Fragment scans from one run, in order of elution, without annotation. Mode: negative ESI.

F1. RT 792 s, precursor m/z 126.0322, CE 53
m/z  Rel. Int.
53.1501  746
63.3518  708
91.7785  820
91.9911  1000
100.8787  868
122.7309  849

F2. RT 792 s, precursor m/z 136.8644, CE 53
m/z  Rel. Int.
61.0192  256
93.0354  273
125.0590  248
136.8642  1000

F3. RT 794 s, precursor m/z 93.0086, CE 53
m/z  Rel. Int.
57.0082  766
65.0147  1000
67.6684  702
71.3994  708

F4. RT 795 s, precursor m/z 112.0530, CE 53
m/z  Rel. Int.
53.0068  40
62.9688  43
68.9961  112
88.9249  49
112.0532  1000

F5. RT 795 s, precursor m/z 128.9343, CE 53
m/z  Rel. Int.
73.3130  125
83.0126  106
84.9437  1000
99.2786  109
99.4079  142

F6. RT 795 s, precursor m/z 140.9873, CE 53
m/z  Rel. Int.
53.2243  894
57.7994  1000
79.9683  984

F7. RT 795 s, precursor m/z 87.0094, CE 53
m/z  Rel. Int.
59.6487  868
66.9525  899
68.1406  1000
73.6701  873
87.0096  951

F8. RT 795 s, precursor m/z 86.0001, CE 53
m/z  Rel. Int.
59.7955  142
61.2574  129
86.0001  1000

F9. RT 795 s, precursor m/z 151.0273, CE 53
m/z  Rel. Int.
91.9925  512
108.0225  491
125.1436  500
151.0272  1000

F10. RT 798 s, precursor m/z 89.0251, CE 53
m/z  Rel. Int.
68.7415  24
79.3609  28
83.9371  30
89.0251  1000

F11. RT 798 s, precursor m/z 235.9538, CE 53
m/z  Rel. Int.
61.9883  1000

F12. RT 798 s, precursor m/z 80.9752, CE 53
m/z  Rel. Int.
52.3848  896
65.4187  969
66.3766  1000

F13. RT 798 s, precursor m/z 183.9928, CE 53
m/z  Rel. Int.
52.9471  52
68.9958  1000
69.9992  441
91.9932  89
112.9869  88
113.9902  249

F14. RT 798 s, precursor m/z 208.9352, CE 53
m/z  Rel. Int.
68.9956  850
78.9597  823
91.9888  1000
91.9935  926
115.0096  845
200.0578  784

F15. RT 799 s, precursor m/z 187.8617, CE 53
m/z  Rel. Int.
61.9884  1000
91.9916  344
141.8693  633
159.8801  431
185.8128  185

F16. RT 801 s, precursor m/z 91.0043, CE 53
m/z  Rel. Int.
55.9434  934
70.3390  1000

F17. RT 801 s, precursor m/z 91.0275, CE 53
m/z  Rel. Int.
54.8381  776
58.9125  848
66.1484  796
81.1624  824
86.7074  1000
89.4786  879

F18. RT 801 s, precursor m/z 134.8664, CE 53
m/z  Rel. Int.
65.0145  338
66.0098  104
75.0091  124
89.0251  147
91.9922  75
92.0262  683
134.8668  1000

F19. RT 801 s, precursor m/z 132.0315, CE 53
m/z  Rel. Int.
55.2268  318
56.2720  302
58.7590  394
68.6663  365
69.0096  474
77.4215  402
88.0413  1000
91.9900  565
118.4366  380

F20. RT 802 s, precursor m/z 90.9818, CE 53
m/z  Rel. Int.
51.1820  657
51.4443  697
60.3627  848
61.7114  766
68.7030  1000
72.7125  875
84.2224  916

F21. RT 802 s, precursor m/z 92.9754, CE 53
m/z  Rel. Int.
53.3623  730
53.8901  745
56.0679  786
60.8709  904
70.8740  1000
85.0723  922

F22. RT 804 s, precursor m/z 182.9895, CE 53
m/z  Rel. Int.
68.9959  1000
112.9871  258

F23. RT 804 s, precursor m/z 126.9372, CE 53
m/z  Rel. Int.
57.5082  74
59.7158  85
67.2357  96
77.2268  92
80.2852  89
82.9465  1000
91.9915  230
99.2216  101
117.1679  99
126.9385  93

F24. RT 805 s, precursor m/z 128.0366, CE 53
m/z  Rel. Int.
58.7927  553
59.3981  519
80.7467  526
91.9888  1000
91.9939  793
104.6602  554
110.4193  510
120.2805  571
128.0366  920

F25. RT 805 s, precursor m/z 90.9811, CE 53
m/z  Rel. Int.
74.8060  952
80.4892  1000

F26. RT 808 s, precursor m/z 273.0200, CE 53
m/z  Rel. Int.
67.9897  68
68.9958  1000
89.0249  230
91.9929  74
112.9869  196

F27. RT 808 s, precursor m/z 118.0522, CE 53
m/z  Rel. Int.
52.9673  300
54.4682  281
58.5726  374
61.5102  337
74.0250  1000
77.1983  377
93.6541  353

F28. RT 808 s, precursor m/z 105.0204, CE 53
m/z  Rel. Int.
59.0137  1000
91.9930  187
103.0657  156
105.0208  324

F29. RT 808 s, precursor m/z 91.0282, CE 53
m/z  Rel. Int.
53.9789  1000
55.1483  896
62.3129  962
64.0122  875

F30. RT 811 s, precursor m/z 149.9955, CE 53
m/z  Rel. Int.
50.4612  386
56.3836  475
85.3822  438
86.7002  462
91.1083  462
91.9895  1000
123.2523  566
149.9966  863

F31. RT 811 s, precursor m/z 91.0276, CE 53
m/z  Rel. Int.
62.6576  846
79.3061  865
79.5674  858
79.7423  1000

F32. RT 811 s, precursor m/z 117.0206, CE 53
m/z  Rel. Int.
73.0297  1000
91.9892  350
99.0103  155
117.0205  303

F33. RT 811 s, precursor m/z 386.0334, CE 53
m/z  Rel. Int.
103.9567  531
116.8863  510
119.0474  500
386.0341  1000

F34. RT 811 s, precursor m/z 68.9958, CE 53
m/z  Rel. Int.
50.0210  1000
51.8995  794

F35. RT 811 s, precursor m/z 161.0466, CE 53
m/z  Rel. Int.
69.5029  879
76.8228  800
78.7172  775
78.8331  836
84.1551  1000
98.2820  849
102.2518  989
105.5727  958
116.3711  859
153.5422  855

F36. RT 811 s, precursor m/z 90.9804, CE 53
m/z  Rel. Int.
53.5402  862
85.8345  1000

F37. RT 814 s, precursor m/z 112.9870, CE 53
m/z  Rel. Int.
68.9959  1000

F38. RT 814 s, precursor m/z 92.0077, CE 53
m/z  Rel. Int.
54.2412  812
56.8352  806
78.0527  1000

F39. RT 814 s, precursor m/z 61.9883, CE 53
m/z  Rel. Int.
61.9883  1000

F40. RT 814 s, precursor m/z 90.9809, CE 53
m/z  Rel. Int.
55.1366  861
61.0864  888
83.2123  1000
84.1658  871

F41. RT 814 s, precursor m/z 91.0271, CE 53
m/z  Rel. Int.
50.0010  799
51.5332  776
66.2375  920
81.3402  964
82.2277  1000
87.1349  952

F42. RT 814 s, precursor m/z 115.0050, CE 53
m/z  Rel. Int.
52.9510  773
53.0146  650
53.0645  669
55.8953  730
58.0360  691
61.9335  728
63.9097  740
69.0470  725
70.9410  610
71.1021  681
76.0067  568
83.0790  636
83.9844  649
85.9093  639
86.1038  1000
93.0490  823
93.9342  699
97.8867  724
97.9173  865
99.9653  705
103.1432  844
107.8637  885

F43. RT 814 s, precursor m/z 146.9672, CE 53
m/z  Rel. Int.
51.1968  48
61.9884  1000
67.5092  40
96.6824  45
119.7028  45

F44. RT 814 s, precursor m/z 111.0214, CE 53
m/z  Rel. Int.
52.7096  224
54.2858  265
78.9596  1000
83.3201  304
88.2949  287
111.0215  607

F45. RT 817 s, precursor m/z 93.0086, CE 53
m/z  Rel. Int.
52.2107  916
57.1668  837
72.8716  895
80.7784  891
86.4068  1000

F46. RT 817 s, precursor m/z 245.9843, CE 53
m/z  Rel. Int.
61.9883  1000

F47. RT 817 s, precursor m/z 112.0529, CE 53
m/z  Rel. Int.
51.3758  24
51.8055  30
62.2960  24
66.2041  26
87.0597  28
103.1454  27
112.0531  1000

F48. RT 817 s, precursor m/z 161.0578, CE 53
m/z  Rel. Int.
91.9890  693
91.9944  674
99.0573  697
131.0470  716
161.0583  1000

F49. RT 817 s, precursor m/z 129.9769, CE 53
m/z  Rel. Int.
61.9883  1000
88.0412  73
93.5736  40
109.3345  42

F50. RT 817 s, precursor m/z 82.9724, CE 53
m/z  Rel. Int.
58.8604  844
59.5995  959
70.0226  1000
70.4486  889
70.6932  914
73.3543  940

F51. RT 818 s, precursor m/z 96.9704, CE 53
m/z  Rel. Int.
78.9594  1000
79.9576  68
96.9707  83

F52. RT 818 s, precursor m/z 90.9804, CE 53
m/z  Rel. Int.
61.6777  937
66.1734  787
86.6992  1000

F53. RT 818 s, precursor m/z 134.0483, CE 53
m/z  Rel. Int.
60.8970  161
72.0171  208
107.0374  403
116.0081  516
134.0484  1000

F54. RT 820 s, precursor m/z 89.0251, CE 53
m/z  Rel. Int.
54.5487  30
60.5883  28
60.9843  31
79.0688  31
86.7717  33
89.0251  1000

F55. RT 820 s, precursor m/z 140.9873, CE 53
m/z  Rel. Int.
63.1614  720
64.6515  656
68.5278  612
77.0571  824
91.9909  1000

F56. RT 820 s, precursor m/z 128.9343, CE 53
m/z  Rel. Int.
53.4292  86
63.6041  105
70.0088  97
77.2886  91
84.9437  1000
90.3669  97
120.0535  118

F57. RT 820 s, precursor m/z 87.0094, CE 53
m/z  Rel. Int.
66.0797  794
72.5787  1000
87.0099  901

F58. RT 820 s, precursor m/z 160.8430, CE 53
m/z  Rel. Int.
50.0742  177
52.9936  168
73.0297  256
76.0954  198
93.0374  201
114.0865  194
131.0471  339
136.8745  205
160.8430  1000

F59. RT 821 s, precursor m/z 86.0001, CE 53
m/z  Rel. Int.
51.5938  147
55.6284  123
66.6448  122
81.6393  160
86.0003  1000

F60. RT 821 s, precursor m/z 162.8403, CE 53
m/z  Rel. Int.
61.9883  197
91.9887  274
91.9967  179
93.9151  214
137.0599  167
162.8403  1000

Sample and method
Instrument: Thermo Q Exactive Orbitrap
Run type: pooled QC
Sample: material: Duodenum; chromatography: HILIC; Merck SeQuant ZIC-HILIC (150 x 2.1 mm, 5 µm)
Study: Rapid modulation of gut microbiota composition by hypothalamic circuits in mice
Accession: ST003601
